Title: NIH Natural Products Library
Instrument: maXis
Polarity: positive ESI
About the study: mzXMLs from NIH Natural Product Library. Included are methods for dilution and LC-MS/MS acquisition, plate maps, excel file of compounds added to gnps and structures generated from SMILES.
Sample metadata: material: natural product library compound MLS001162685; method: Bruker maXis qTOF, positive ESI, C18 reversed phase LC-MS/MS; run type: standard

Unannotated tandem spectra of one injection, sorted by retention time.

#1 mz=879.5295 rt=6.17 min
#mass/charge, relative abundance
365.133, 1000
537.391, 490
757.428, 383
366.153, 376
101.932, 329
366.142, 302
472.825, 295
259.135, 289
286.144, 289
669.781, 289
175.952, 255
389.052, 255
394.338, 255
441.187, 255
451.941, 255
875.509, 255
120.988, 248
371.157, 248
605.218, 248
399.827, 242
406.978, 228
498.957, 228

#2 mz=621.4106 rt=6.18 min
#mass/charge, relative abundance
619.407, 1000
621.407, 564
173.972, 556
372.151, 504
326.858, 479
409.157, 436
541.284, 436
382.967, 385
481.939, 376
601.673, 376
242.950, 367
579.344, 350
545.371, 325
306.847, 316
537.387, 316
188.940, 308
578.909, 308
255.273, 291
185.016, 282
240.954, 282
243.957, 282
576.555, 282

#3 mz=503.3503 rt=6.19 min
#mass/charge, relative abundance
503.354, 1000
311.053, 188
427.244, 184
143.086, 173
283.229, 158
498.428, 154
167.011, 150
312.891, 147
357.158, 147
439.128, 147
478.307, 132
501.254, 132
193.025, 128
208.019, 124
387.158, 113
312.012, 98
397.169, 94
501.383, 94
371.180, 83
383.147, 75
343.015, 45

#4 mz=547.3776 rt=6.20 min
#mass/charge, relative abundance
547.383, 1000
197.052, 344
283.276, 291
322.837, 270
371.165, 257
123.121, 250
357.151, 189
539.882, 189
269.196, 162
543.955, 162
315.187, 155
423.206, 101
300.201, 74
248.972, 34
501.358, 34

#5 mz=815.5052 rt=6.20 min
#mass/charge, relative abundance
815.514, 1000
538.394, 415
371.176, 240
441.011, 220
481.769, 220
218.996, 215
155.056, 205
421.181, 205
537.397, 200
724.974, 200
571.339, 195
608.101, 185
391.206, 180
433.338, 180
517.297, 180
497.376, 170
563.115, 170
170.099, 165
301.139, 165
490.193, 165
540.409, 165
599.109, 165

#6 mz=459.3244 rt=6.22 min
#mass/charge, relative abundance
459.328, 1000
314.983, 316
189.109, 303
386.278, 297
303.004, 290
99.041, 284
372.176, 277
330.058, 264
259.001, 258
371.156, 258
157.031, 252
373.162, 239
301.150, 232
433.185, 226
411.291, 213
202.895, 206
325.676, 206
336.161, 181
389.186, 174
240.991, 168
310.106, 142
399.163, 142

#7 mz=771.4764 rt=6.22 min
#mass/charge, relative abundance
771.488, 1000
507.276, 183
600.372, 153
141.055, 150
523.276, 147
371.173, 144
464.261, 141
135.009, 129
359.200, 126
513.254, 123
419.248, 120
705.320, 120
183.121, 117
292.244, 117
537.425, 114
294.931, 111
372.140, 111
479.252, 111
216.987, 108
243.939, 108
287.145, 108
298.101, 108

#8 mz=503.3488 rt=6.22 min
#mass/charge, relative abundance
503.349, 1000
283.263, 548
353.070, 527
435.167, 516
153.006, 495
366.155, 495
433.160, 495
385.172, 473
168.984, 441
224.104, 441
240.025, 430
327.240, 430
397.114, 430
423.157, 430
272.189, 419
363.244, 419
449.871, 419
135.004, 409
401.218, 409
190.984, 398
402.175, 398
349.999, 376

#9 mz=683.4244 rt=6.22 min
#mass/charge, relative abundance
680.462, 1000
435.226, 978
226.958, 551
243.116, 539
173.079, 528
315.184, 528
437.196, 528
445.126, 528
135.004, 494
174.128, 494
550.772, 483
492.302, 472
419.228, 461
644.362, 450
407.794, 427
564.047, 427
455.851, 416
150.872, 393
372.163, 393
126.026, 382
218.231, 382
537.393, 382

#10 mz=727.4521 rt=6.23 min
#mass/charge, relative abundance
727.461, 1000
641.357, 131
628.780, 103
724.000, 99
559.179, 97
358.205, 95
462.757, 95
538.095, 87
322.923, 85
567.806, 81
722.292, 81
343.141, 78
443.197, 76
647.787, 76
359.215, 74
375.192, 74
399.199, 72
715.105, 72
628.376, 70
448.386, 68
464.278, 66
593.811, 66

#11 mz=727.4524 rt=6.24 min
#mass/charge, relative abundance
371.148, 1000
601.328, 939
625.451, 800
184.951, 785
724.493, 769
199.117, 754
380.243, 754
646.511, 754
427.451, 739
184.889, 723
435.234, 723
170.100, 708
419.203, 693
549.213, 693
288.148, 677
332.188, 677
642.358, 677
301.131, 646
550.296, 646
387.163, 631
388.299, 631
463.239, 631

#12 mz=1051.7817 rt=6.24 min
#mass/charge, relative abundance
537.397, 1000
538.402, 430
539.403, 292
371.152, 83
540.401, 62
331.735, 58
914.196, 54
445.538, 51
540.082, 51
505.774, 50
469.124, 47
509.797, 47
408.020, 46
401.425, 45
444.958, 45
351.998, 43
469.680, 42
542.415, 41
789.136, 41
203.963, 40
476.207, 40

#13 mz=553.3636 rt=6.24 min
#mass/charge, relative abundance
551.355, 1000
277.206, 522
129.987, 442
128.954, 434
371.169, 416
221.143, 381
391.884, 345
142.934, 336
274.964, 327
327.140, 319
245.075, 310
426.221, 310
279.142, 301
442.171, 301
289.952, 283
318.017, 283
369.335, 283
227.204, 274
389.280, 274
313.180, 265
492.311, 265
353.179, 257

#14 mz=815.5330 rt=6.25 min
#mass/charge, relative abundance
537.396, 1000
538.401, 554
539.402, 212
540.394, 48

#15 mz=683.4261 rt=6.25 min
#mass/charge, relative abundance
683.436, 1000
597.324, 173
419.065, 113
622.841, 91
569.814, 90
614.657, 90
173.147, 88
200.106, 83
135.004, 81
419.181, 81
478.573, 81
230.124, 75
290.121, 75
371.161, 75
405.182, 75
640.377, 75
136.007, 73
188.072, 71
408.329, 71
219.088, 70
419.233, 68
420.245, 68

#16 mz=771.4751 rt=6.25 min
#mass/charge, relative abundance
371.168, 1000
358.171, 754
226.961, 739
372.167, 739
436.090, 696
291.965, 681
564.874, 681
395.201, 652
527.090, 623
475.248, 594
253.110, 580
755.027, 550
308.056, 536
243.122, 522
498.220, 522
699.407, 522
339.153, 507
724.289, 507
705.298, 493
270.209, 478
699.212, 478
401.190, 464

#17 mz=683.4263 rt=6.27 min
#mass/charge, relative abundance
683.434, 1000
619.645, 74
186.091, 72
273.092, 72
365.154, 68
420.230, 68
123.948, 67
384.172, 67
243.124, 65
386.239, 65
387.186, 65
611.335, 65
399.207, 64
185.073, 62
211.944, 62
229.098, 62
288.152, 62
227.129, 61
320.082, 61
346.723, 61
419.244, 61
548.113, 61

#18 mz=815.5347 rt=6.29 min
#mass/charge, relative abundance
537.396, 1000
538.399, 335
539.394, 132
301.142, 65

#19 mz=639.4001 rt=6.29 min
#mass/charge, relative abundance
639.408, 1000
155.065, 68
170.088, 66
629.907, 62
537.396, 61
199.094, 60
287.150, 60
493.220, 60
259.119, 58
243.072, 56
301.145, 54
347.172, 54
284.282, 52
188.058, 51
128.956, 48
149.966, 48
244.146, 47
248.090, 47
332.191, 47
392.202, 47
395.655, 47
561.939, 47

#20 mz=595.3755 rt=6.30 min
#mass/charge, relative abundance
595.383, 1000
243.121, 117
509.276, 102
226.955, 57
386.790, 56
132.981, 54
214.128, 50
215.085, 43
230.111, 43
331.183, 43
547.911, 43
592.429, 43
469.274, 42
547.143, 42
317.115, 42
558.646, 42
111.042, 41
185.086, 41
200.104, 41
213.113, 41
337.077, 41
143.074, 40

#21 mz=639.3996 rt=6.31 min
#mass/charge, relative abundance
639.408, 1000
371.171, 113
286.915, 100
301.149, 98
375.197, 98
396.839, 98
156.079, 90
391.198, 90
275.033, 88
236.881, 85
261.039, 85
372.953, 85
288.144, 83
259.107, 81
264.918, 81
537.396, 81
143.911, 79
201.008, 79
624.429, 79
422.857, 77
183.099, 75
503.694, 75

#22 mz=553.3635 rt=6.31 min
#mass/charge, relative abundance
551.356, 1000
465.254, 131
287.141, 118
553.359, 95
111.045, 85
303.142, 84
186.093, 75
199.092, 72
156.079, 69
115.960, 65
136.086, 65
482.166, 64
127.037, 63
168.930, 63
331.191, 60
551.266, 60
227.207, 58
243.907, 56
371.170, 56
480.812, 54
129.026, 52
485.143, 51

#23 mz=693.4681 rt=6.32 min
#mass/charge, relative abundance
693.473, 1000
419.183, 166
445.222, 128
615.672, 119
301.153, 103
373.169, 101
387.232, 96
691.432, 94
371.069, 92
372.957, 90
389.154, 90
538.375, 87
537.378, 85
541.941, 83
593.243, 83
145.909, 81
371.157, 81
420.169, 81
571.372, 81
311.292, 78
409.101, 78
489.228, 78

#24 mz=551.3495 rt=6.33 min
#mass/charge, relative abundance
551.356, 1000
156.077, 103
259.118, 92
465.250, 88
287.147, 74
111.046, 72
155.069, 71
425.230, 53
127.038, 52
129.040, 51
160.927, 50
199.094, 50
95.009, 47
103.870, 47
186.092, 47
235.046, 47
112.049, 46
455.175, 46
466.229, 46
503.073, 45
364.017, 44
140.083, 41

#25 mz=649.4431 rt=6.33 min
#mass/charge, relative abundance
649.447, 1000
528.263, 81
489.118, 77
133.082, 72
412.134, 72
604.357, 68
500.990, 64
246.128, 62
514.940, 61
563.384, 59
155.071, 58
482.267, 58
537.401, 58
226.946, 55
605.678, 52
248.893, 51
540.020, 51
571.367, 48
216.974, 46
437.008, 46
639.867, 46
647.337, 46

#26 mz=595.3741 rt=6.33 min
#mass/charge, relative abundance
595.383, 1000
385.163, 173
155.068, 135
187.005, 127
371.183, 124
257.143, 112
262.104, 109
391.186, 109
426.845, 109
545.152, 109
424.779, 107
188.066, 104
509.279, 104
592.390, 104
563.856, 102
301.132, 99
397.161, 96
245.068, 94
325.079, 94
470.249, 94
593.757, 91
376.204, 89

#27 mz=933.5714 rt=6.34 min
#mass/charge, relative abundance
537.393, 1000
420.186, 328
419.243, 252
539.416, 246
419.076, 195
420.895, 177
353.818, 167
107.969, 164
419.173, 160
617.808, 157
226.949, 154
439.892, 154
456.131, 154
295.026, 147
422.178, 147
493.393, 147
389.279, 143
316.910, 136
929.585, 133
421.255, 130
550.131, 126
243.938, 123

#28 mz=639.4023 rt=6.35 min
#mass/charge, relative abundance
639.407, 1000
371.166, 329
239.125, 323
375.209, 316
109.099, 297
200.104, 291
269.150, 253
301.212, 253
372.164, 253
201.082, 247
260.917, 247
443.812, 247
579.306, 240
311.277, 234
357.158, 222
142.941, 209
460.541, 209
553.315, 203
255.076, 196
280.163, 190
373.180, 190
413.197, 190

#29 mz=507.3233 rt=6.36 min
#mass/charge, relative abundance
507.329, 1000
371.164, 137
421.220, 135
505.333, 111
422.217, 105
259.109, 93
483.216, 93
171.068, 90
260.113, 84
230.115, 82
142.057, 79
444.155, 78
261.921, 76
112.858, 73
158.054, 73
161.099, 73
98.037, 67
339.152, 67
505.016, 61
492.253, 59
441.291, 58
141.057, 56

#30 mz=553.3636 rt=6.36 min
#mass/charge, relative abundance
551.357, 1000
156.071, 230
371.176, 197
199.102, 193
519.848, 190
231.151, 164
188.061, 157
215.082, 157
263.075, 150
313.178, 146
107.960, 142
184.897, 142
466.252, 142
385.163, 139
139.074, 131
377.166, 131
185.073, 128
405.141, 128
425.226, 128
436.721, 124
531.929, 124
177.116, 120

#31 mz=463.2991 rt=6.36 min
#mass/charge, relative abundance
463.304, 1000
210.968, 184
419.178, 178
180.999, 167
365.140, 153
444.407, 147
422.890, 136
157.095, 130
415.178, 127
144.994, 113
265.035, 110
382.083, 110
215.093, 107
289.135, 104
383.149, 104
112.048, 102
260.091, 102
377.023, 102
437.145, 102
243.127, 99
363.694, 99
377.194, 99

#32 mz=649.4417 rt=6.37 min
#mass/charge, relative abundance
649.448, 1000
333.156, 470
357.143, 453
136.070, 385
456.143, 385
486.731, 359
603.412, 350
339.225, 316
371.161, 316
565.175, 308
153.018, 291
107.969, 282
315.180, 273
420.205, 231
647.425, 231
533.367, 205
565.128, 128
339.126, 103
601.219, 43

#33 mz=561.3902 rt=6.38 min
#mass/charge, relative abundance
561.397, 1000
518.066, 71
183.846, 62
240.170, 61
247.886, 56
324.061, 55
348.901, 52
327.838, 51
358.796, 50
371.161, 50
133.068, 49
144.956, 49
393.212, 49
394.204, 49
416.481, 48
135.002, 46
280.996, 45
394.808, 45
513.573, 44
276.785, 43
373.173, 43
531.007, 43

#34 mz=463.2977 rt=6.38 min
#mass/charge, relative abundance
463.303, 1000
173.996, 148
383.166, 145
125.060, 142
385.290, 142
377.082, 140
126.037, 131
337.201, 131
385.937, 131
215.044, 129
344.351, 126
111.044, 123
391.211, 121
300.994, 115
270.012, 112
434.134, 112
400.779, 110
321.390, 107
401.169, 107
128.038, 99
415.186, 99
208.001, 96

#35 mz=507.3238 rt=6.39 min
#mass/charge, relative abundance
505.323, 1000
372.166, 985
263.098, 831
216.942, 815
281.213, 754
351.061, 738
123.079, 723
455.447, 677
270.847, 661
249.255, 646
203.040, 630
139.077, 615
505.187, 615
232.081, 600
371.159, 600
384.176, 600
362.201, 584
199.091, 569
459.239, 554
250.104, 538
276.087, 538
461.186, 523

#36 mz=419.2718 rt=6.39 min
#mass/charge, relative abundance
419.276, 1000
293.154, 224
127.034, 180
312.912, 165
167.106, 162
296.316, 114
416.481, 114
182.913, 110
297.276, 103
363.285, 96

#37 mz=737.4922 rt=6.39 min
#mass/charge, relative abundance
735.488, 1000
566.885, 800
361.190, 784
574.249, 767
237.025, 750
548.294, 717
537.376, 683
301.212, 667
331.169, 650
713.471, 633
182.894, 600
537.420, 583
371.168, 567
418.872, 550
362.864, 533
373.161, 533
184.886, 517
398.928, 517
369.206, 500
538.394, 500
387.131, 483
538.823, 467

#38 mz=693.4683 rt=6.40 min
#mass/charge, relative abundance
693.477, 1000
371.161, 144
628.725, 94
288.925, 85
691.208, 81
525.290, 80
636.348, 78
351.859, 63
685.970, 59
690.382, 59
242.170, 57
377.167, 57
388.220, 57
347.223, 56
361.247, 56
106.952, 54
691.088, 54
313.173, 52
538.394, 52
373.850, 50
689.410, 50
691.360, 50

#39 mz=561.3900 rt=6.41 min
#mass/charge, relative abundance
414.299, 1000
107.971, 921
172.919, 882
316.128, 882
373.154, 823
392.219, 803
150.997, 706
486.503, 666
146.882, 647
362.819, 647
331.209, 608
393.197, 588
372.877, 569
410.858, 569
426.237, 569
456.178, 529
473.297, 451
463.249, 274
385.371, 196
537.769, 98

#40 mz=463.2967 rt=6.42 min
#mass/charge, relative abundance
463.302, 1000
211.157, 396
300.070, 361
165.945, 333
279.101, 333
385.293, 333
164.926, 299
168.000, 285
229.014, 278
167.029, 264
395.121, 264
401.154, 257
314.887, 250
420.169, 243
411.290, 236
242.979, 229
246.113, 215
304.162, 208
281.888, 201
419.182, 188
301.184, 160
278.012, 125

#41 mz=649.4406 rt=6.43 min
#mass/charge, relative abundance
261.947, 1000
243.118, 919
136.165, 838
487.394, 838
339.178, 806
245.009, 790
371.168, 726
384.839, 726
504.373, 726
569.818, 726
491.361, 710
500.100, 710
517.215, 710
570.145, 694
561.364, 677
182.902, 661
345.212, 661
399.684, 645
550.402, 645
605.439, 645
333.189, 629
640.092, 629

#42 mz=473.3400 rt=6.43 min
#mass/charge, relative abundance
166.096, 1000
172.830, 983
133.068, 896
184.080, 879
261.110, 845
385.206, 707
462.962, 707
303.007, 672
323.166, 603
277.133, 569
301.070, 569
421.222, 534
403.197, 465
390.195, 448
350.189, 431
468.705, 362
468.736, 362
133.089, 327
468.791, 241
289.148, 190
227.843, 172

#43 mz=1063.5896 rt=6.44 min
#mass/charge, relative abundance
537.399, 1000
538.396, 339
540.406, 253
553.367, 219
591.344, 158
507.126, 154
315.177, 140
554.405, 140
470.789, 134
684.781, 134
831.767, 134
176.838, 127
435.142, 127
196.170, 123
365.268, 123
548.196, 120
554.364, 120
702.345, 120
508.220, 116
519.845, 116
293.763, 113
313.180, 113

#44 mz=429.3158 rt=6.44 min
#mass/charge, relative abundance
429.320, 1000
311.297, 218
261.135, 185
311.144, 153
176.994, 127
236.991, 123
323.105, 123
387.334, 110
147.019, 104
201.088, 101
343.115, 94
423.660, 84
311.330, 42

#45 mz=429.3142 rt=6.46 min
#mass/charge, relative abundance
312.307, 1000
311.301, 825
115.042, 809
293.173, 809
371.165, 762
149.066, 651
235.001, 651
367.993, 540
200.870, 524
359.147, 508
127.049, 492
311.239, 476
284.252, 460
162.121, 413
296.227, 413
158.839, 397
261.135, 270
311.274, 175

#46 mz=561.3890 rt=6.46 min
#mass/charge, relative abundance
293.177, 1000
273.161, 375
525.344, 369
122.067, 337
168.119, 319
251.143, 269
129.985, 262
339.163, 262
559.409, 262
216.137, 256
164.903, 250
344.059, 250
251.197, 244
265.155, 237
422.968, 237
292.876, 231
384.136, 231
251.863, 225
288.922, 225
207.107, 212
346.341, 212
404.309, 212

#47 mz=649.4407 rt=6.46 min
#mass/charge, relative abundance
371.157, 1000
319.790, 603
505.348, 603
360.812, 551
122.069, 538
214.146, 538
383.045, 538
311.119, 525
321.133, 513
627.881, 513
127.081, 500
301.132, 474
513.226, 474
192.100, 448
226.949, 423
558.073, 423
345.238, 410
419.264, 397
339.163, 385
133.091, 372
382.282, 372
437.840, 359

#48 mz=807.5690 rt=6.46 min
#mass/charge, relative abundance
537.395, 1000
538.399, 288
539.391, 175
371.157, 112
540.403, 84
158.974, 71
297.925, 60
211.892, 58
538.460, 58
371.185, 55
537.143, 53
153.805, 49
313.701, 49
369.177, 48
439.157, 47
466.428, 47
471.246, 46
507.610, 45
226.956, 44
338.862, 44
130.066, 43
483.348, 43

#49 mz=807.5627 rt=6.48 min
#mass/charge, relative abundance
537.395, 1000
538.402, 419
346.248, 154
539.387, 108
372.254, 96
294.135, 95
344.868, 95
691.705, 95
566.866, 87
233.085, 85
610.493, 85
557.081, 83
226.946, 81
642.372, 81
594.276, 75
560.657, 73
403.852, 71
135.008, 70
296.087, 70
371.178, 70
533.091, 68
627.731, 66

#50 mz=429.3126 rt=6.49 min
#mass/charge, relative abundance
311.289, 1000
312.303, 978
389.181, 956
210.102, 935
242.920, 935
283.099, 891
131.085, 783
226.955, 761
213.096, 630
198.225, 608
378.776, 522

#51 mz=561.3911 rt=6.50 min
#mass/charge, relative abundance
561.399, 1000
436.970, 186
221.154, 179
111.051, 165
488.326, 165
283.132, 140
536.713, 140
238.867, 137
356.845, 130
367.210, 130
491.709, 130
524.281, 119
219.795, 109
310.291, 109
413.261, 105
366.071, 102
370.827, 102
284.161, 98
461.926, 98
274.871, 91
339.174, 88
364.773, 84

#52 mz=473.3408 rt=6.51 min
#mass/charge, relative abundance
473.344, 1000
407.404, 102
346.055, 80
384.823, 77
413.800, 77
142.940, 74
443.673, 74
215.762, 73
377.015, 73
159.195, 68
339.152, 65
390.745, 62
225.876, 59
468.308, 59
132.940, 55
299.308, 55
309.079, 52
373.238, 49
467.848, 44
372.815, 43
397.093, 43
153.090, 41

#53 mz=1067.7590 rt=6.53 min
#mass/charge, relative abundance
553.380, 1000
554.376, 646
551.404, 259
555.378, 243
537.392, 211
539.397, 211
581.137, 211
619.010, 195
285.037, 187
128.952, 179
470.861, 179
744.703, 167
621.875, 163
500.028, 143
313.177, 131
416.793, 131
421.062, 131
132.992, 127
263.201, 124
165.929, 120
538.412, 120
549.305, 120

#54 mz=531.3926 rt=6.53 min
#mass/charge, relative abundance
531.395, 1000
144.023, 523
529.833, 523
371.164, 477
252.995, 411
251.194, 383
115.021, 374
156.955, 374
283.266, 374
330.216, 355
107.962, 346
529.365, 346
271.151, 318
216.107, 308
260.797, 262
403.184, 243
143.009, 224
339.130, 224
361.235, 215
304.846, 206
263.262, 196
175.027, 187

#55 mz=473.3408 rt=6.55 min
#mass/charge, relative abundance
473.347, 1000
284.722, 146
471.350, 137
179.071, 134
240.787, 134
320.863, 131
370.295, 131
189.055, 128
211.032, 125
264.993, 119
398.443, 109
387.146, 106
199.974, 97
444.345, 82
415.275, 79
216.980, 76
451.146, 43
348.942, 40
283.816, 15

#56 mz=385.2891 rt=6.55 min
#mass/charge, relative abundance
385.295, 1000
376.912, 91
383.119, 91
373.796, 85
229.029, 71
158.929, 69
181.044, 65
202.215, 65
234.019, 65
381.353, 33
322.869, 25

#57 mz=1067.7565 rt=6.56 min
#mass/charge, relative abundance
553.371, 1000
554.386, 451
537.391, 319
313.180, 235
551.435, 225
220.930, 207
507.763, 207
538.397, 178
226.952, 174
278.932, 174
371.188, 174
492.297, 169
531.746, 169
693.774, 169
314.181, 164
467.190, 164
548.252, 164
292.158, 160
517.156, 160
550.122, 160
554.355, 160
862.924, 160

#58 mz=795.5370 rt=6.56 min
#mass/charge, relative abundance
795.546, 1000
537.399, 335
445.882, 287
496.812, 271
537.387, 266
357.139, 255
538.406, 245
383.162, 234
387.178, 234
554.388, 218
733.218, 213
281.180, 207
251.911, 202
533.105, 197
610.125, 197
224.930, 186
240.991, 186
750.150, 181
240.161, 176
279.218, 176
283.092, 170
376.950, 170

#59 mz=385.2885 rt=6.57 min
#mass/charge, relative abundance
149.022, 1000
163.083, 963
263.075, 963
343.141, 909
290.039, 873
324.323, 854
344.702, 836
269.248, 818
352.386, 818
184.894, 799
182.071, 763
280.860, 746
278.722, 727
142.938, 709
110.030, 691
110.974, 654
155.032, 654
277.100, 618
168.018, 582
378.916, 545
325.320, 527
216.989, 509

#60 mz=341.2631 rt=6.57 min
#mass/charge, relative abundance
336.259, 1000
220.120, 784
163.137, 692
198.976, 677
284.098, 646
180.985, 631
213.125, 600
287.078, 354
320.998, 185
173.147, 77

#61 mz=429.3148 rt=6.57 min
#mass/charge, relative abundance
429.319, 1000
343.712, 193
311.295, 178
401.835, 174
312.300, 155
158.962, 151
309.275, 151
293.142, 144
189.063, 140
386.720, 140
289.118, 125
389.724, 99
393.209, 42
304.232, 19

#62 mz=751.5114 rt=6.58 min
#mass/charge, relative abundance
667.003, 1000
313.183, 948
626.331, 862
383.864, 776
407.300, 776
599.528, 776
357.158, 759
665.010, 690
635.349, 655
213.846, 638
344.141, 621
553.269, 621
231.100, 586
239.135, 586
308.181, 586
327.795, 586
410.141, 586
464.265, 586
485.862, 586
693.372, 586
656.829, 569
347.824, 552

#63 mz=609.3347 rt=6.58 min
#mass/charge, relative abundance
538.399, 1000
247.144, 600
403.177, 600
176.111, 573
272.103, 573
279.920, 573
607.380, 573
173.081, 547
269.872, 547
341.280, 547
423.214, 533
513.862, 533
133.084, 520
260.050, 520
607.311, 507
606.444, 493
321.230, 480
216.986, 467
371.176, 467
184.989, 440
533.087, 440
132.981, 413
